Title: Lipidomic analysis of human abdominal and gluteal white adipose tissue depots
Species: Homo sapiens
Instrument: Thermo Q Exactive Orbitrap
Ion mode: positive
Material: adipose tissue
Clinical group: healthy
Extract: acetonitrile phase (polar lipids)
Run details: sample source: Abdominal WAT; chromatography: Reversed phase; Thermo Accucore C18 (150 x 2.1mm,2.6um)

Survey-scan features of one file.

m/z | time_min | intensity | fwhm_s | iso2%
372.275 | 1.11 | 1.1e5 | 22 | -
302.269 | 1.11 | 1.0e5 | 22 | -
365.231 | 1.11 | 9.9e4 | 19 | -
374.290 | 1.11 | 9.6e4 | 22 | -
326.233 | 1.11 | 9.0e4 | 22 | -
526.331 | 1.16 | 5.5e5 | 11 | -
314.269 | 1.16 | 4.9e5 | 27 | -
251.201 | 1.16 | 3.9e5 | 27 | -
278.894 | 1.16 | 2.5e5 | 142 | -
406.787 | 1.16 | 2.2e5 | 40 | -
674.505 | 1.16 | 1.7e5 | 11 | -
316.285 | 1.16 | 1.2e5 | 27 | -
404.301 | 1.16 | 9.3e4 | 38 | -
289.179 | 1.16 | 6.4e4 | 43 | -
291.194 | 1.20 | 1.8e5 | 24 | -
263.201 | 1.20 | 1.4e5 | 16 | -
298.202 | 1.20 | 1.3e5 | 16 | -
267.232 | 1.20 | 1.2e5 | 19 | -
325.238 | 1.20 | 9.0e4 | 43 | -
520.333 | 1.20 | 8.5e4 | 27 | -
280.891 | 1.20 | 8.0e4 | 115 | -
370.259 | 1.20 | 7.9e4 | 32 | -
321.243 | 1.25 | 4.7e5 | 11 | -
254.248 | 1.25 | 3.3e5 | 16 | -
542.395 | 1.25 | 2.3e5 | 11 | -
384.312 | 1.25 | 2.0e5 | 19 | -
344.280 | 1.25 | 1.9e5 | 27 | -
386.278 | 1.25 | 1.3e5 | 30 | -
284.850 | 1.25 | 1.1e5 | 43 | -
425.278 | 1.29 | 5.3e5 | 8 | -
324.275 | 1.29 | 3.9e5 | 8 | -
295.227 | 1.29 | 3.6e5 | 40 | -
286.311 | 1.29 | 3.4e5 | 11 | -
288.254 | 1.29 | 3.0e5 | 19 | -
425.270 | 1.29 | 2.6e5 | 11 | -
376.270 | 1.29 | 1.4e5 | 51 | -
341.269 | 1.29 | 1.3e5 | 22 | -
270.316 | 1.29 | 1.2e5 | 14 | -
285.243 | 1.29 | 7.7e4 | 19 | -
436.258 | 1.29 | 7.3e4 | 131 | -
